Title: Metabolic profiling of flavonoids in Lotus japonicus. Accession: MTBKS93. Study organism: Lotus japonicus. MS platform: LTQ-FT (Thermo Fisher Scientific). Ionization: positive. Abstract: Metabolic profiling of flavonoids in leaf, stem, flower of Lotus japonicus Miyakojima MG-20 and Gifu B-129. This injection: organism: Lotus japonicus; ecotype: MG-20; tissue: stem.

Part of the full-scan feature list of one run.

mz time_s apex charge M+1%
609.2800 33 1.5e5 - -
810.4136 40 1.1e5 2 83
610.2834 49 5.0e4 - -
814.9869 293 4.7e4 1 39
342.1393 319 6.0e4 1 16
1139.6503 323 5.1e4 1 67
532.7025 340 4.0e4 - -
458.7700 341 4.1e4 - -
378.9818 344 3.5e5 1 8
548.9910 344 2.7e5 1 13
719.0002 344 2.5e5 1 15
622.9235 344 6.1e4 - -
378.9770 344 5.3e4 - -
792.9327 344 4.8e4 - -
632.9526 344 4.4e4 - -
399.1444 354 1.3e5 1 18
810.4140 366 5.4e4 2 84
504.1920 367 1.1e5 1 19
564.2131 369 3.9e5 1 21
455.1159 370 1.5e5 1 19
652.2291 370 1.0e5 1 27
439.1420 370 4.3e4 1 16
490.1764 371 2.8e5 1 18
634.2185 372 5.8e4 1 33
472.1658 372 5.6e4 1 18
325.1127 373 1.6e5 1 11
649.2181 373 6.4e4 1 27
666.2447 373 3.9e4 1 25
543.1319 374 5.1e4 1 21
525.1213 374 4.0e4 1 16
522.2026 375 5.0e4 1 20
360.1499 377 7.0e4 1 12
519.1778 379 6.5e4 1 20
609.2802 382 8.5e4 1 36
1189.4338 386 4.3e4 1 55
427.0950 389 4.9e4 1 14
381.0792 393 1.2e5 1 13
458.1865 395 1.0e6 1 16
229.0934 395 1.1e5 - -
229.0918 395 4.6e4 2 23
620.2394 396 9.8e4 1 29
649.2183 399 8.5e4 1 25
666.2447 399 6.1e4 - -
325.1127 400 8.7e4 1 10
342.1394 400 4.7e4 1 12
525.1214 400 4.7e4 1 26
509.1474 400 3.9e4 1 17
416.1761 401 3.9e4 1 18
522.2026 402 1.5e5 1 19
543.1320 402 6.8e4 1 21
684.2552 402 6.0e4 1 32
705.1846 402 4.3e4 - -
689.2107 402 4.2e4 1 27
360.1499 403 1.4e5 1 13
381.0791 403 9.1e4 - -
527.1580 403 5.9e4 1 19
365.1053 404 6.2e4 1 13
504.1920 407 3.1e5 1 18
707.2211 407 5.5e4 1 25
754.2606 410 7.2e4 1 34
631.1479 411 4.8e4 1 23
610.2185 412 7.4e4 1 24
593.1920 412 5.1e4 1 25
615.1739 413 4.9e4 1 24
810.4140 415 6.2e4 - -
571.2343 416 4.6e4 1 25
1027.3811 417 7.2e4 1 42
810.9156 418 5.2e4 1 15
441.1106 429 6.2e4 - -
664.1157 430 1.9e5 1 22
228.1341 431 1.0e5 - -
482.1072 433 8.5e4 1 16
613.1586 442 1.3e5 1 24
814.9867 453 6.4e4 1 28
308.0908 626 6.6e4 1 12
615.0347 663 4.0e4 1 26
615.0346 700 5.0e4 - -
428.1760 732 4.0e4 1 16
613.1586 764 4.4e5 1 19
480.1134 771 4.6e4 1 17
322.1064 772 7.6e4 1 14
627.1744 778 7.0e4 1 24
839.4062 791 7.3e4 1 45
814.9867 800 5.7e4 1 28
778.2967 833 8.2e4 1 36
627.1743 846 3.9e5 1 20
314.0909 846 1.1e5 2 22
432.1862 850 8.2e4 1 21
434.2019 851 1.4e5 1 22
830.2919 853 1.1e5 1 40
579.2028 853 4.4e4 1 23
828.2759 854 1.4e5 1 40
664.2290 857 4.4e4 1 26
671.2000 863 5.9e4 1 29
814.9869 863 4.0e4 1 27
666.2446 864 7.2e4 1 26
268.1038 873 2.4e5 1 12
916.3141 876 8.5e4 1 37
666.2446 879 7.1e4 1 26
671.2000 879 6.0e4 1 25
321.0986 899 6.4e4 2 21
321.0986 907 1.2e5 2 29
447.1591 912 5.1e4 2 28
321.0986 913 1.9e5 - -
641.1898 919 1.3e6 1 22
320.5954 919 1.0e5 - -
320.5926 919 4.6e4 2 21
322.0967 919 3.9e4 2 20
321.0987 920 4.8e5 2 22
1281.3709 920 4.8e4 1 58
446.1513 920 3.9e4 2 30
265.1391 991 4.1e4 - -
538.1268 993 4.3e4 1 19
270.0946 994 1.2e5 1 10
517.2000 994 1.2e5 1 24
495.2181 994 1.2e5 1 23
265.1392 994 5.3e4 - -
526.1748 994 5.1e4 1 13
390.6389 995 6.6e4 2 43
514.1915 996 2.1e5 2 50
522.1777 998 9.1e4 2 43
637.7442 998 5.3e4 - -
545.2313 1081 7.2e4 1 27
542.2228 1082 4.9e4 2 45
311.0730 1093 4.1e4 1 18
599.1579 1097 8.8e4 1 26
311.0736 1097 5.5e4 1 13
425.1917 1098 2.7e5 1 23
491.1784 1098 5.2e4 2 47
541.2001 1098 4.0e4 1 22
414.2849 1099 5.3e4 1 26
485.2128 1112 8.3e4 1 26
342.1158 1113 3.9e4 1 15
587.2442 1122 2.7e5 1 28
444.1474 1125 8.8e4 1 17
439.1920 1126 1.1e5 1 17
749.2969 1127 4.2e4 1 37
589.2599 1133 4.1e4 1 23
446.1629 1146 4.2e4 - -
416.6251 1148 5.7e4 - -
538.1915 1149 2.8e5 2 49
282.0946 1149 2.1e5 - -
408.6389 1149 9.5e4 2 33
541.1999 1150 2.5e5 - -
519.2181 1150 2.0e5 - -
550.1749 1150 6.5e4 1 49
277.1392 1151 1.8e5 1 14
546.1777 1151 1.2e5 2 55
667.7442 1153 6.8e4 2 63
542.2033 1153 6.1e4 1 15
520.2214 1153 5.4e4 - -
536.2446 1153 4.5e4 1 22
420.6222 1155 4.2e4 2 35
282.0943 1176 7.2e4 - -
260.1125 1181 1.7e5 - -
416.6250 1181 9.1e4 - -
277.1391 1182 1.8e5 1 11
409.1406 1185 5.3e4 - -
259.6090 1186 5.1e4 - -
283.0980 1187 4.3e4 - -
422.1654 1188 3.1e5 - -
260.1126 1189 3.3e5 1 13
538.1915 1190 4.2e5 2 53
277.1392 1190 2.2e5 1 13
408.6388 1190 1.4e5 - -
439.1919 1190 8.7e4 1 20
444.1473 1190 5.4e4 1 20
519.2180 1191 9.3e5 1 24
259.6094 1191 7.0e4 - -
423.1687 1191 6.7e4 - -
536.2446 1191 5.4e4 1 27
422.1592 1191 4.2e4 - -
539.1947 1192 6.3e4 2 32
282.0946 1193 3.0e5 - -
546.1777 1193 8.8e4 2 58
811.4170 1193 4.4e4 - -
538.1815 1194 5.2e4 - -
541.1999 1195 2.5e5 1 25
550.1747 1196 4.8e4 2 46
420.6221 1197 5.8e4 - -
441.2076 1220 4.3e4 1 21
446.1630 1263 4.3e4 1 19
595.1441 1273 4.6e4 1 30
516.1754 1337 6.6e4 1 21
385.1466 1354 7.7e4 1 18
411.6624 1360 9.5e4 - -
555.2042 1361 5.3e4 2 68
554.7079 1362 4.6e4 - -
576.1608 1363 4.3e4 1 38
414.1368 1365 1.4e5 1 16
543.2261 1366 6.1e4 - -
409.1814 1366 6.0e4 1 17
284.1102 1367 3.9e5 1 12
523.2494 1368 1.5e6 1 23
424.1811 1368 2.6e5 1 19
261.6249 1368 1.2e5 2 21
325.1128 1368 4.6e4 - -
424.1749 1368 4.0e4 - -
545.2313 1369 4.7e5 1 24
545.2211 1369 6.1e4 - -
